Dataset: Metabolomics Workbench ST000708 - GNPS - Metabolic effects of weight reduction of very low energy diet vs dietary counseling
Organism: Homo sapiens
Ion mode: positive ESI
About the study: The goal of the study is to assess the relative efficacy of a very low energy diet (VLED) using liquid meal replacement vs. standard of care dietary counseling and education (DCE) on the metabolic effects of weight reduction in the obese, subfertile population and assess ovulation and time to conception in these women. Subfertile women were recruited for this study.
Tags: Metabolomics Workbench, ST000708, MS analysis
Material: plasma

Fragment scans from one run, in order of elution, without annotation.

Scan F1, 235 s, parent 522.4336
m/e | I
86.0981 | 2
88.1100 | 2
132.1382 | 37
256.9660 | 3
310.3045 | 3
311.2939 | 100
504.3772 | 4
505.2668 | 1
505.4025 | 19
522.4272 | 45

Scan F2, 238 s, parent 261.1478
m/e | I
98.9757 | 100
99.9798 | 36
139.9992 | 21
141.0017 | 18
141.0397 | 25
158.9983 | 24
159.0316 | 10
160.0373 | 31
200.0212 | 15
200.9734 | 23

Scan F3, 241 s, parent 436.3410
m/e | I
100.1154 | 3
149.0226 | 65
167.0317 | 7
271.9845 | 4
279.1572 | 11
391.2834 | 59
401.3126 | 13
419.3047 | 3
419.3524 | 4
436.3391 | 100

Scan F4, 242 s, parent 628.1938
m/e | I
223.0620 | 31
266.9995 | 24
281.0500 | 20
297.0808 | 13
341.0202 | 22
355.0679 | 100
371.1013 | 90
429.0824 | 10
445.1153 | 37
628.1915 | 62

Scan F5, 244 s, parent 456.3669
m/e | I
71.0868 | 15
127.0794 | 8
175.1451 | 6
315.3050 | 28
333.3164 | 21
351.3258 | 19
361.3080 | 24
379.3192 | 7
415.2691 | 13
439.3443 | 100

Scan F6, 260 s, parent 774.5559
m/e | I
184.0713 | 18
756.5496 | 51
772.0814 | 1
774.5571 | 100

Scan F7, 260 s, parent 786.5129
m/e | I
59.0636 | 7
184.0714 | 8
335.2551 | 25
335.2838 | 1
337.2699 | 23
396.2984 | 2
413.2658 | 3
601.5254 | 8
768.5160 | 3
786.5087 | 100

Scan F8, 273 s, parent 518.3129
m/e | I
100.1136 | 1
180.9764 | 14
180.9996 | 1
360.3226 | 63
416.2841 | 1
435.2451 | 1
458.2808 | 8
458.3051 | 8
500.2840 | 1
518.3116 | 100

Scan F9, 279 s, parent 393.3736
m/e | I
71.0872 | 5
149.0225 | 100
150.0260 | 95
151.0276 | 60
167.0333 | 10
168.0365 | 11
169.0375 | 8
280.1623 | 6
281.1646 | 9
393.3718 | 9

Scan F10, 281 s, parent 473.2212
m/e | I
147.0190 | 11
147.1160 | 3
159.0190 | 1
165.0301 | 4
210.9903 | 3
229.0009 | 4
305.0320 | 5
361.0935 | 11
417.1571 | 100
473.2204 | 46

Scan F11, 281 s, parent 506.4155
m/e | I
88.1136 | 84
321.0113 | 4
362.0856 | 4
377.0922 | 28
433.1501 | 5
433.1616 | 5
433.1709 | 5
489.2195 | 25
489.2354 | 4
506.4160 | 100

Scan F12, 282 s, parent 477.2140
m/e | I
215.1444 | 10
223.0507 | 18
243.1730 | 4
271.2053 | 21
279.1148 | 27
305.0335 | 19
335.1759 | 54
361.0947 | 36
417.1577 | 100
477.2165 | 6

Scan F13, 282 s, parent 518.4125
m/e | I
60.0529 | 2
83.0870 | 4
100.1121 | 29
102.0846 | 1
102.0946 | 3
147.1205 | 2
360.3150 | 20
361.1841 | 7
417.1606 | 74
518.4158 | 100

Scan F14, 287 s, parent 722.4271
m/e | I
100.1133 | 1
102.1287 | 23
335.1771 | 1
433.1515 | 1
453.1220 | 1
509.1821 | 4
565.2421 | 3
621.3068 | 49
720.1269 | 1
722.4233 | 100

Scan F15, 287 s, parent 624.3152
m/e | I
224.0579 | 2
337.1810 | 3
455.1263 | 5
456.1288 | 2
511.1979 | 10
512.1896 | 12
512.2163 | 2
567.2556 | 2
568.2523 | 16
624.3170 | 100

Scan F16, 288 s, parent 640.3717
m/e | I
280.1177 | 2
336.1779 | 3
454.1232 | 3
455.1258 | 4
510.1877 | 10
511.1902 | 19
566.2501 | 4
567.2524 | 17
622.3112 | 3
623.3146 | 100

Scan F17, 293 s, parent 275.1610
m/e | I
98.9795 | 7
112.9258 | 12
113.9510 | 40
131.9587 | 16
154.9780 | 100
155.9951 | 4
214.9480 | 10
215.0397 | 25
256.9624 | 8
275.1581 | 8

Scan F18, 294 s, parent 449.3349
m/e | I
59.0629 | 63
350.3443 | 3
366.1418 | 2
449.3384 | 100

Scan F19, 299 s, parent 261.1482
m/e | I
98.9747 | 100
99.9806 | 20
140.0005 | 20
141.0038 | 26
158.9917 | 21
159.0302 | 40
159.9971 | 35
160.0411 | 16
200.9712 | 14
201.0632 | 40

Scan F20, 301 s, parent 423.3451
m/e | I
151.0750 | 19
165.0909 | 32
177.0887 | 25
191.1081 | 14
214.9893 | 21
355.2903 | 20
373.3036 | 20
391.3238 | 27
405.3416 | 17
423.3460 | 100

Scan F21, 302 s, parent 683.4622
m/e | I
59.0623 | 5
59.0730 | 1
128.8936 | 1
413.2613 | 3
493.3720 | 4
494.3945 | 5
545.2679 | 9
623.3262 | 10
683.4602 | 100

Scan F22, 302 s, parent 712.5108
m/e | I
88.1122 | 9
365.2353 | 1
535.3201 | 5
597.4571 | 8
597.4919 | 13
652.1309 | 10
695.4670 | 8
712.5023 | 100

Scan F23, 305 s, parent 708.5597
m/e | I
88.1121 | 10
171.1373 | 2
199.1669 | 3
227.1981 | 25
255.2339 | 5
283.2616 | 3
593.5224 | 2
655.5901 | 2
691.5286 | 1
708.5586 | 100

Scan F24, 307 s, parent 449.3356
m/e | I
59.0632 | 63
350.3407 | 5
366.1924 | 1
389.0353 | 1
449.3348 | 100

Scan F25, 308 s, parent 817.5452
m/e | I
163.1096 | 6
179.1057 | 7
219.1728 | 23
470.2246 | 10
526.2853 | 11
632.3307 | 13
688.3915 | 49
744.4547 | 28
800.5109 | 16
817.5418 | 100

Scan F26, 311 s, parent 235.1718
m/e | I
57.0731 | 3
86.0978 | 13
98.9745 | 1
123.0471 | 2
157.0317 | 1
174.0805 | 1
179.1045 | 12
179.1311 | 2
218.1073 | 4
235.1690 | 100

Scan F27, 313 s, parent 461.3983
m/e | I
165.0938 | 9
177.0882 | 55
191.1375 | 10
236.9383 | 7
270.3050 | 11
388.3688 | 18
401.2457 | 8
426.3659 | 48
429.3587 | 47
429.3774 | 100

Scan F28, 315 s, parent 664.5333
m/e | I
171.1353 | 1
199.1695 | 3
227.1994 | 34
255.2287 | 7
283.2652 | 2
465.3412 | 1
549.4739 | 2
549.4987 | 6
647.4363 | 2
664.5305 | 100

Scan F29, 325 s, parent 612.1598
m/e | I
207.0313 | 12
223.0649 | 14
266.9983 | 15
281.0492 | 75
297.0792 | 25
299.0673 | 9
355.0673 | 79
355.0973 | 7
595.1391 | 20
612.1656 | 100

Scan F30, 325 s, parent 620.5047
m/e | I
199.1722 | 3
227.1992 | 56
255.2319 | 12
283.2723 | 6
525.2385 | 5
533.3288 | 2
555.2569 | 9
603.3851 | 6
603.4158 | 10
620.5046 | 100
